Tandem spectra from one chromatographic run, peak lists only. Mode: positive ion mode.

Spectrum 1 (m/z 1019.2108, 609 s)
117.0905  9.2
157.1052  11.5
791.8544  7.5
1015.2032  19.3
1015.7224  16.3
1016.1885  14.1
1016.7218  9.2
1017.2482  8.6
1017.6888  98.1
1019.2047  100.0

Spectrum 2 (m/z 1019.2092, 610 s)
87.0448  11.1
989.6675  12.6
996.1965  6.9
1015.2092  17.0
1015.7015  9.2
1016.2336  15.8
1016.7234  15.0
1017.2281  20.3
1017.6898  95.8
1019.2062  100.0

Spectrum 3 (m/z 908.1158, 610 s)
738.5758  15.0
855.5994  8.8
884.6116  11.1
885.1196  13.6
903.6208  16.3
905.1432  27.6
905.6581  31.5
906.1605  11.9
906.2722  10.7
908.1167  100.0

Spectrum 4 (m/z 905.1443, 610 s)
99.0807  18.2
885.1133  13.9
900.6299  26.0
901.5898  100.0
902.1033  94.7
902.6163  86.9
903.0431  22.2
903.1107  54.5
903.6111  23.5
905.1385  44.9

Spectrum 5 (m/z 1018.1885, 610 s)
87.0452  12.4
117.0912  6.4
131.0386  5.8
563.3950  7.5
994.6831  11.9
995.1860  6.8
1015.2028  13.2
1015.7064  32.4
1016.2260  37.4
1018.1891  100.0

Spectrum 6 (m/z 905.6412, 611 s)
587.5452  26.8
863.5792  28.8
884.6158  33.3
885.0858  27.8
901.5976  73.2
902.1021  100.0
902.6096  60.6
903.1050  68.2
903.6219  63.1
905.6431  68.2

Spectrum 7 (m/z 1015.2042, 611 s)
87.0414  73.4
117.0923  89.0
158.9657  27.7
186.1258  37.6
291.2125  34.1
994.6691  41.6
995.2044  27.2
995.6895  58.9
1012.7333  64.2
1015.2010  100.0

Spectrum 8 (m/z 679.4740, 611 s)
117.0896  5.4
337.1034  51.9
338.1071  14.0
365.1361  100.0
366.1377  26.6
676.7925  7.0
677.1212  7.2
677.4082  18.5

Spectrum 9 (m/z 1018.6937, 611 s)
87.0456  4.7
157.1229  2.7
337.0990  4.9
389.2629  3.5
995.1800  5.9
1015.2067  25.8
1015.7146  20.1
1016.2198  23.3
1016.7234  21.4
1018.6987  100.0

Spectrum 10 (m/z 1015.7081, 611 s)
87.0443  39.8
117.0904  21.2
203.1176  24.3
226.9498  23.2
337.1240  20.8
994.6832  36.7
995.1829  55.6
1012.7320  22.0
1013.7430  25.1
1015.7095  100.0

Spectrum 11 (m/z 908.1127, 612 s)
737.4761  8.5
738.5644  11.2
884.6076  13.5
903.6140  12.0
903.6622  7.6
904.2672  8.1
905.1383  30.1
905.6337  34.5
906.1432  24.5
908.1201  100.0

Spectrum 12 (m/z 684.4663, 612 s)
81.0316  30.6
117.0923  100.0
175.1320  30.9
186.1217  40.5
331.2242  35.4
338.1038  40.8
367.1446  43.6
681.5458  45.2
682.4620  30.6
684.4678  49.4

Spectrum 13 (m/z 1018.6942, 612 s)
87.0434  8.5
203.1261  3.3
995.1771  7.3
995.6846  5.5
1014.7484  3.3
1015.2029  24.8
1015.7047  20.2
1016.2160  30.7
1016.7223  21.0
1018.6963  100.0

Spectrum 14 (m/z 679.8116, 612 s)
87.0455  4.9
117.0904  4.6
337.1045  50.4
338.1082  7.5
365.1341  100.0
366.1397  22.8
631.3908  4.7
677.1201  8.8
677.4106  19.6
677.4572  7.8

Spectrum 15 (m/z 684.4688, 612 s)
87.0428  53.3
117.0904  43.6
215.1393  66.1
233.1768  51.6
267.1795  36.1
273.1913  36.1
337.1029  36.1
429.2697  38.3
681.2261  51.6
684.4680  100.0

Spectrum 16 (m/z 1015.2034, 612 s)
87.0434  71.8
117.0902  24.0
622.4103  12.2
795.5432  13.3
994.6780  16.0
995.1766  36.1
995.6804  22.4
1012.7107  14.9
1013.2200  14.2
1015.2045  100.0

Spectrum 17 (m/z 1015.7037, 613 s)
87.0431  40.0
145.0858  9.8
203.1265  10.4
795.5285  15.2
994.6854  13.3
995.1971  20.9
995.6767  11.5
1012.7125  13.6
1013.7004  16.1
1015.7025  100.0

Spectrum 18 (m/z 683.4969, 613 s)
81.0296  30.5
87.0434  27.6
117.0898  60.7
200.1198  31.0
337.1034  60.4
338.1083  35.0
365.1329  79.2
366.1401  100.0
389.2420  27.0
679.4708  32.7

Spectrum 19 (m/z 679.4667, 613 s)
87.0432  4.8
247.8374  5.9
337.1035  52.1
338.1072  13.8
365.1351  100.0
366.1386  19.5
663.4467  5.6
676.4567  4.3
676.7850  5.6
677.4078  18.5

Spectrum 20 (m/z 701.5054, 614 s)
273.1911  9.8
327.2326  9.0
365.1347  19.0
419.2524  38.5
420.2588  10.3
698.4532  75.8
698.9547  28.7
699.4712  45.5
699.9803  26.4
701.5045  100.0

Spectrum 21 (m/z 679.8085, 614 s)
87.0431  5.4
337.1035  47.8
338.1082  9.3
365.1345  100.0
366.1400  25.4
495.2659  5.8
607.3825  8.4
663.4545  11.5
676.7859  5.8
677.4127  16.1

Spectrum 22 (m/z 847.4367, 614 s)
679.4532  11.2
679.5239  100.0
680.5316  58.5
681.5214  20.4
821.0595  9.9
843.5687  22.9
844.0609  47.2
844.5745  56.1
845.0771  36.7
845.5875  18.6

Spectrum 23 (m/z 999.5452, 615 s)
337.1028  100.0
338.1080  17.7
685.4348  17.3
686.4409  5.6

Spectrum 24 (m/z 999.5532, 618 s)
337.1045  100.0
338.1094  18.0
685.4369  13.8
686.4385  9.2

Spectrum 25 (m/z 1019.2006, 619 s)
175.1322  3.2
995.1828  4.4
995.6879  2.9
1015.2072  6.1
1015.7052  14.2
1016.2305  10.4
1016.7301  14.8
1017.2280  5.4
1017.6877  54.3
1019.2066  100.0

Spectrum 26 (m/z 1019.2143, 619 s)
87.0430  4.3
994.6776  4.0
995.1721  2.5
1015.2059  8.5
1015.7108  14.2
1016.2220  20.1
1016.7279  16.6
1017.2291  5.2
1017.6854  51.8
1019.2075  100.0

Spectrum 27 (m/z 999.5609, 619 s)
337.1048  100.0
338.1082  19.9
685.4326  15.5
686.4418  7.8

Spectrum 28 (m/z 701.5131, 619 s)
365.1390  38.8
417.2654  19.5
419.2513  22.9
675.4587  16.1
698.4485  100.0
698.9617  62.1
699.4715  81.3
699.9551  28.6
700.0010  36.0
701.5059  97.2

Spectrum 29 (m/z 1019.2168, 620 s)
87.0441  4.0
853.5851  3.3
996.1897  3.6
1015.2029  9.8
1015.7023  8.8
1016.2297  18.9
1016.7264  14.9
1017.2360  6.4
1017.6819  35.3
1019.2081  100.0

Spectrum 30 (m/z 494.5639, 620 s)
90.9768  1.8
158.9634  4.7
209.1072  1.8
261.1063  1.7
270.3231  1.8
301.0862  2.0
352.0772  2.0
433.2393  3.5
492.5508  1.5
494.5643  100.0

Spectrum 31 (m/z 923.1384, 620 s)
261.1075  23.7
309.2809  22.8
918.9609  23.4
919.3112  84.6
919.6445  70.7
919.9752  29.0
920.3174  25.1
920.6566  23.7
921.6235  42.6
923.1442  100.0

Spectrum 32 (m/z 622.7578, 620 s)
170.0968  8.5
241.1495  6.6
337.0895  7.6
410.2968  8.1
488.7761  7.0
619.3715  100.0
619.4480  17.3
620.3608  35.8
620.4383  24.5
622.7598  30.0

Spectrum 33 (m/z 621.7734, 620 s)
206.1393  17.5
229.1430  17.0
306.9449  9.1
337.1036  16.0
515.3233  8.1
573.3586  13.4
616.7748  9.1
618.4300  15.1
619.3679  100.0
619.4307  50.5

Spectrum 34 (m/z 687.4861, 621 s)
685.4358  100.0

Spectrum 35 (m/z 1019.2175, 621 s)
87.0463  4.4
679.4763  3.3
994.7141  4.7
1015.1983  7.6
1015.7205  12.6
1016.2258  14.6
1016.7318  15.0
1017.2140  9.9
1017.6818  44.2
1019.2064  100.0

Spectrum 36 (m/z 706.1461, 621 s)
226.9525  4.8
365.1356  100.0
366.1371  19.3
686.8099  7.1
687.1520  11.8
699.4900  6.0
703.5516  7.6
703.8187  4.9
704.3358  6.3
704.4681  20.0

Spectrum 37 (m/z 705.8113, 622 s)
87.0444  7.1
117.0923  6.1
158.9636  5.7
365.1347  100.0
366.1336  13.8
417.2590  9.0
686.8036  6.6
687.4662  6.4
704.1435  8.9
705.8054  41.0

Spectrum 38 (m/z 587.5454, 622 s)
102.0738  4.1
188.0336  4.1
242.8660  4.2
298.9688  4.7
519.2567  4.5
583.8970  4.3
584.4272  6.2
585.3034  4.7
585.4859  6.6
587.5492  100.0

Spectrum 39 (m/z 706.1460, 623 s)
117.0900  6.4
365.1342  100.0
366.1389  22.8
686.7930  6.3
687.1364  9.6
687.4688  5.9
702.5079  7.5
703.8135  6.7
704.4732  15.4
706.1401  50.7

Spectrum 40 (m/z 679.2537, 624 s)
337.1047  50.5
338.1008  6.3
365.1350  100.0
366.1389  31.4
631.4016  4.8
663.4560  8.1
677.4098  24.6

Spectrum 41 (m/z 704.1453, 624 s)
87.0430  12.8
203.1299  6.8
302.2032  9.3
337.1072  7.3
365.1332  100.0
366.1375  14.9
417.2561  10.9
467.8100  7.0
701.5328  9.8
704.1473  9.0

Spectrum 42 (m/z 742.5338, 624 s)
87.0427  19.6
307.7284  10.4
460.2802  47.2
461.2806  10.4
686.7957  13.7
687.1386  21.4
738.4984  10.6
739.4955  13.9
739.5461  22.5
742.5356  100.0

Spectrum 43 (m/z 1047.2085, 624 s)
87.0454  8.5
728.5000  6.8
742.5406  8.9
878.3231  7.4
960.1550  8.0
1017.6751  8.5
1044.2274  26.2
1044.7191  35.4
1045.2358  22.7
1047.2015  100.0

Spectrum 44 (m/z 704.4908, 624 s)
81.0307  8.7
87.0439  24.0
203.1285  9.8
286.8570  8.9
302.7101  8.1
365.1340  100.0
366.1380  17.5
701.5477  16.6
702.5286  9.6
704.4901  22.0

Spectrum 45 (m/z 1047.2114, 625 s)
87.0427  11.1
261.1729  7.8
335.1972  6.5
1023.6996  9.0
1044.2148  13.1
1044.7262  19.3
1045.1298  7.6
1045.2228  15.9
1045.2844  9.7
1047.2006  100.0

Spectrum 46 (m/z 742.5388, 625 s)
88.0495  9.9
460.2747  18.5
461.2835  15.4
686.8345  11.6
687.1306  28.4
711.7105  11.3
719.4791  9.9
739.6081  24.5
739.8306  13.0
742.5462  100.0

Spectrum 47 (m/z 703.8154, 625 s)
81.0315  11.4
87.0439  23.2
186.1193  9.3
200.1199  7.8
255.1570  6.9
365.1359  100.0
366.1391  8.4
684.4517  7.0
699.9689  9.6
701.5117  8.5

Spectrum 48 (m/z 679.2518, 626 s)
337.1042  39.1
338.1099  9.2
365.1345  100.0
366.1399  23.2
677.4098  16.5

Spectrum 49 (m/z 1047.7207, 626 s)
87.0426  18.7
117.0924  5.5
1023.7078  7.5
1024.2062  14.3
1024.7009  7.5
1044.2374  29.3
1044.7227  30.8
1045.2302  16.1
1045.7279  13.1
1047.7157  100.0

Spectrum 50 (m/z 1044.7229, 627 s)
87.0438  54.8
233.1800  12.7
417.2451  13.9
1023.7130  22.0
1024.2074  21.8
1024.6964  19.8
1041.7546  27.9
1042.2603  15.2
1042.7438  22.3
1044.7334  100.0

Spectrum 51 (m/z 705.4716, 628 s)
81.0315  5.4
87.0443  22.4
175.1352  6.4
186.1230  8.3
203.1259  7.3
365.1350  33.2
366.1382  5.7
702.4990  6.7
703.8124  10.6
705.4698  100.0

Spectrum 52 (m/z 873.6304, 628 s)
337.1053  10.7
559.5167  100.0
560.5241  36.4
561.5193  10.9
850.0734  6.1
870.0955  12.8
870.5957  6.0
871.0261  5.0
871.1008  9.2
871.6234  4.6

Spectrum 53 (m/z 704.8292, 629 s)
87.0434  42.7
117.0921  32.7
200.1233  16.1
233.1769  16.4
258.1648  14.2
273.1905  15.1
365.1387  100.0
366.1343  20.4
702.5264  15.1
704.8314  59.2

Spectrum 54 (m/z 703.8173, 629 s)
81.0317  35.1
87.0440  57.5
175.1324  34.5
186.1257  24.8
203.1300  23.5
365.1357  100.0
690.1313  25.6
700.4754  25.6
701.5344  31.3
703.8255  47.8

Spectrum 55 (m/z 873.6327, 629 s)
309.2772  11.6
337.1042  6.5
559.4641  8.9
559.5176  100.0
560.5253  29.4
561.5342  9.3
869.6439  7.5
870.1186  6.5
870.5967  5.4
871.1069  9.1

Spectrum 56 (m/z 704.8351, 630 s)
81.0318  13.8
87.0444  36.9
117.0894  21.1
175.1340  17.3
215.1449  14.3
258.1623  12.0
273.1841  16.2
365.1365  100.0
366.1375  15.4
704.8261  47.2

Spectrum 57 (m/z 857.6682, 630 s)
283.2581  10.4
284.2651  8.0
285.2770  5.7
803.2079  8.8
853.5732  9.3
854.6415  6.1
854.7375  7.8
855.5423  6.6
855.6606  6.0
857.6697  100.0

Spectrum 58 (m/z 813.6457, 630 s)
87.0443  8.3
117.0896  7.0
283.2626  7.3
284.2644  7.3
337.1088  8.0
791.5197  6.3
810.5795  7.1
811.5916  8.0
812.0488  10.5
813.6425  100.0

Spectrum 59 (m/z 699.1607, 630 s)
81.0312  44.7
87.0455  51.0
99.0843  30.8
117.0904  100.0
258.1650  39.7
417.2629  40.4
559.5236  47.7
695.4811  35.4
696.4760  68.9
697.4988  37.4

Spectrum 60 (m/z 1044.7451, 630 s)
87.0437  74.4
157.1255  24.6
200.1195  21.2
203.1312  46.1
337.1078  23.9
1010.6858  16.2
1023.7158  40.4
1024.6890  45.1
1042.2634  18.5
1044.7339  100.0

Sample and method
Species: Homo sapiens
Mass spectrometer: maXis
Study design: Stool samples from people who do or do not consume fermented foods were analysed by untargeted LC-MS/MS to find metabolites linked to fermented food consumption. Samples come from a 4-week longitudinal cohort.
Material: feces
Title: Danone fermentation study
